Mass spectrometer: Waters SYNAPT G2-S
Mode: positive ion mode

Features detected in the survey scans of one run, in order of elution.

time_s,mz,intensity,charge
1305,815.6213,8.5e2,-
1305,369.4269,7.0e2,-
1305,357.2375,6.6e2,-
1305,787.6164,6.3e2,-
1305,280.1905,6.0e2,-
1305,837.6058,4.9e2,-
1305,749.5102,4.8e2,-
1310,803.6471,1.0e3,-
1310,665.4128,6.8e2,-
1310,844.6873,6.6e2,-
1310,788.6000,6.3e2,-
1310,343.0150,5.4e2,-
1310,839.6197,4.9e2,-
1310,270.2181,4.6e2,-
1310,818.6783,4.1e2,-
1310,849.4442,3.9e2,-
1310,774.5942,3.8e2,-
1310,828.6478,3.7e2,-
1314,347.1823,1.5e3,-
1314,439.1914,9.7e2,-
1314,320.2174,9.4e2,-
1314,775.6198,7.4e2,-
1314,182.1737,7.1e2,-
1314,234.1852,6.6e2,-
1314,665.4612,6.1e2,-
1314,762.5683,6.1e2,-
1314,432.2776,5.7e2,-
1314,790.6366,5.4e2,-
1314,358.0664,4.1e2,-
1314,410.2834,3.9e2,-
1318,102.0918,8.1e2,-
1318,326.9678,7.9e2,-
1318,179.0350,7.4e2,-
1318,839.6428,5.5e2,-
1318,428.3736,5.4e2,-
1318,331.1512,4.9e2,-
1318,689.1882,4.2e2,-
1322,815.6371,1.1e3,1
1322,349.3288,6.7e2,-
1322,238.1804,6.1e2,-
1322,206.1184,5.6e2,-
1322,591.3847,5.6e2,-
1322,782.1555,5.5e2,-
1322,309.1870,5.0e2,-
1326,349.1823,1.1e3,-
1326,250.0929,6.9e2,-
1326,621.3952,6.7e2,-
1326,517.3465,6.6e2,-
1326,454.2106,6.5e2,-
1326,136.0625,5.0e2,-
1326,512.4139,4.8e2,-
1326,792.6673,4.0e2,-
1330,707.1268,1.6e3,-
1330,376.3563,8.5e2,-
1330,842.6654,7.3e2,-
1330,801.6171,6.2e2,-
1330,297.2165,5.6e2,-
1330,186.1854,3.6e2,-
1334,311.2020,6.6e2,-
1334,733.5386,6.5e2,-
1334,813.5970,6.4e2,-
1334,822.7508,6.0e2,-
1334,363.3092,5.6e2,-
1334,402.4091,5.1e2,-
1334,753.4674,4.8e2,-
1334,195.1232,4.4e2,-
1334,359.2397,4.3e2,-
1334,633.4367,3.7e2,-
1334,834.7413,3.3e2,-
1339,832.6800,9.3e2,-
1339,843.6576,7.3e2,-
1339,206.1164,7.0e2,-
1339,271.1527,7.0e2,-
1339,837.5657,6.3e2,-
1339,773.5748,5.8e2,-
1339,814.6091,5.7e2,-
1339,746.5578,5.5e2,-
1339,479.2753,5.4e2,-
1339,839.6585,4.6e2,-
1339,455.2090,4.5e2,-
1339,836.7621,3.7e2,-
1342,782.1426,1.1e3,-
1342,816.6507,1.1e3,-
1342,787.5876,9.9e2,-
1342,483.2151,6.2e2,-
1342,278.9514,6.1e2,-
1342,709.4508,6.0e2,-
1342,720.5148,6.0e2,-
1342,761.5721,5.4e2,-
1342,370.3871,5.4e2,-
1342,454.6030,5.3e2,-
1342,435.2496,4.5e2,-
1342,838.6142,4.1e2,-
1342,279.2058,3.6e2,-
1342,407.3381,3.5e2,-
1347,142.0352,1.8e3,-
1347,780.1550,1.7e3,-
1347,748.5476,6.1e2,-
1347,731.5306,5.8e2,-
1347,805.4158,5.5e2,-
1347,634.4463,4.9e2,-
1347,839.6122,4.9e2,-
1347,468.3882,4.9e2,-
1347,848.7667,4.7e2,-
1347,116.8912,4.5e2,-
1347,711.2084,3.6e2,-
1351,551.5012,7.8e2,-
1351,227.2009,5.6e2,-
1351,143.0351,5.1e2,-
1351,600.4709,5.1e2,-
1351,460.4768,4.5e2,-
1354,789.6247,1.2e3,-
1354,746.5520,7.5e2,-
1354,814.6184,5.9e2,-
1354,326.9652,5.2e2,-
1354,345.1652,3.9e2,-
1359,837.5908,7.7e2,-
1359,703.4114,5.9e2,-
1359,685.4355,5.9e2,-
1359,804.6561,5.5e2,-
1359,323.1298,5.0e2,-
1359,470.5772,4.8e2,-
1359,181.1342,3.9e2,-
1359,144.0320,3.7e2,-
1363,811.5946,8.8e2,-
1363,786.5915,8.2e2,-
1363,246.1240,7.4e2,-
1363,357.2400,6.4e2,-
1363,483.1797,6.3e2,-
1363,251.0459,5.9e2,-
1363,182.1704,5.8e2,-
1363,759.5744,5.4e2,-
1363,431.3914,5.2e2,-
1363,207.1867,4.5e2,-
1363,226.1447,4.2e2,-
1363,400.9817,3.9e2,-
1368,830.6712,1.2e3,-
1368,280.1892,6.6e2,-
1368,693.4516,6.1e2,-
1368,603.5225,6.1e2,-
1368,102.9689,4.7e2,-
1368,119.0896,3.3e2,-
1371,845.7052,1.5e3,-
1371,842.6738,1.3e3,-
1371,523.6011,6.7e2,-
1371,747.5559,6.1e2,-
1371,678.4712,5.2e2,-
1371,322.7131,5.0e2,-
1371,144.9278,5.0e2,-
1371,162.8996,4.2e2,-
1371,704.5183,3.6e2,-
1376,813.6288,9.4e2,-
1376,790.6350,6.5e2,-
1376,533.3359,6.3e2,-
1376,734.5311,6.2e2,-
1376,787.6254,6.0e2,-
1376,318.2781,5.2e2,-
1376,737.4811,5.0e2,-
1376,809.5439,4.4e2,-
1376,761.5593,4.3e2,-
1380,829.6773,7.4e2,-
1380,846.6877,6.4e2,-
1380,212.1645,6.3e2,-
1380,225.1964,6.0e2,-
1380,328.2093,5.3e2,-
1380,709.1249,5.0e2,-
1380,198.1605,3.7e2,-
1380,575.3886,3.6e2,-
1383,818.6740,7.1e2,-
1383,696.6491,6.6e2,-
1383,841.6377,5.6e2,-
1383,749.5228,5.5e2,-
1383,430.2417,5.1e2,-
1383,101.9502,4.4e2,-
1383,244.7871,4.1e2,-
1383,512.4161,3.8e2,-
1383,392.9033,3.5e2,-
1388,788.6108,1.1e3,-
1388,375.2188,8.2e2,-
1388,272.1963,6.8e2,-
1388,432.2787,4.8e2,-
1388,179.0356,4.7e2,-
1388,812.5922,3.4e2,-
1388,633.1076,3.3e2,-
1391,827.6433,1.1e3,-
1391,837.2215,7.0e2,-
1391,748.5557,5.3e2,-
1391,402.4079,5.3e2,-
1391,691.4900,4.7e2,-
1396,561.3730,6.9e2,-
1396,689.1916,6.5e2,-
1396,468.5792,6.3e2,-
1396,789.6021,6.2e2,-
1396,351.0946,5.1e2,-
1396,193.1700,5.1e2,-
1396,209.0098,4.5e2,-
1396,796.7308,3.9e2,-
1396,358.0671,3.7e2,-
1400,839.6227,7.6e2,-
1405,831.6828,1.5e3,-
